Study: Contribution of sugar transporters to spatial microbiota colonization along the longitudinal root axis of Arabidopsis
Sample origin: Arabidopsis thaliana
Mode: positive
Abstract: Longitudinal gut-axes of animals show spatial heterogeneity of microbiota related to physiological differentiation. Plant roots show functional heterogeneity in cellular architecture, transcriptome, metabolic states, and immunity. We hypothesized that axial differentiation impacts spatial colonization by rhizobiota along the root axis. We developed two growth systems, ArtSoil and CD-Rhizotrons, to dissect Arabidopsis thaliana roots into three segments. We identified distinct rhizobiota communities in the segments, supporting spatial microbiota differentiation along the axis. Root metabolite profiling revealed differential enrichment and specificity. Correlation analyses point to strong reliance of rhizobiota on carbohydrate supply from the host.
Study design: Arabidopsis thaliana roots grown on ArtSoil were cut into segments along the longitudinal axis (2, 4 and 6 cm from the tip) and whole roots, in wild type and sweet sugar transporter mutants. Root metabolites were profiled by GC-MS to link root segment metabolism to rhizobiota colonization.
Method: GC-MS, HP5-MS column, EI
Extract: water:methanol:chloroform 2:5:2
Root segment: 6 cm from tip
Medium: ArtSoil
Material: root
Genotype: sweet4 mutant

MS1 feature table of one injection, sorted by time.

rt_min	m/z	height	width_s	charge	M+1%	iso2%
7.98	66.9	1.7e3	14	-	-	-
7.99	85.1	1.3e4	2	-	-	-
7.99	70.1	9.0e3	2	-	-	-
7.99	141.1	5.1e3	2	-	-	-
7.99	99.1	3.9e3	2	-	-	-
7.99	140.1	3.7e3	1	-	-	-
7.99	156.0	7.2e3	2	-	-	-
7.99	113.1	3.1e3	2	-	-	-
7.99	84.1	2.9e3	2	-	-	-
7.99	112.0	2.5e3	2	-	-	-
7.99	157.0	1.6e3	2	-	-	-
7.99	86.1	4.2e3	2	-	-	-
7.99	100.0	1.3e4	2	-	-	-
7.99	246.1	5.2e3	1	1	25	10
7.99	103.0	5.2e3	2	-	-	-
7.99	129.1	3.6e3	2	-	-	-
7.99	101.0	3.2e3	2	-	-	-
7.99	102.0	1.9e3	2	-	-	-
7.99	114.0	1.9e3	2	-	-	-
8.00	128.0	5.1e3	2	-	-	-
8.00	142.1	3.1e3	2	-	-	-
8.04	169.0	1.1e4	2	1	22	11
8.04	193.1	9.2e3	1	1	21	7
8.05	105.0	7.4e3	2	-	-	-
8.05	87.0	2.6e3	3	-	-	-
8.08	169.0	8.7e3	1	1	13	-
8.09	227.0	3.2e3	2	-	-	-
8.09	217.0	1.8e3	2	-	-	-
8.10	212.0	1.4e3	1	-	-	-
8.10	211.0	5.3e3	1	-	-	-
8.10	255.0	1.6e3	2	1	19	-
8.11	159.0	1.8e3	2	-	-	-
8.12	111.0	1.8e3	2	-	-	-
8.15	180.0	4.0e3	1	1	15	-
8.15	379.1	3.1e3	1	1	19	-
8.15	322.0	2.1e3	1	-	-	-
8.16	207.0	1.1e4	2	1	20	17
8.16	265.0	1.1e4	1	1	25	27
8.16	249.0	6.2e3	1	1	25	-
8.16	250.9	2.4e3	1	1	24	26
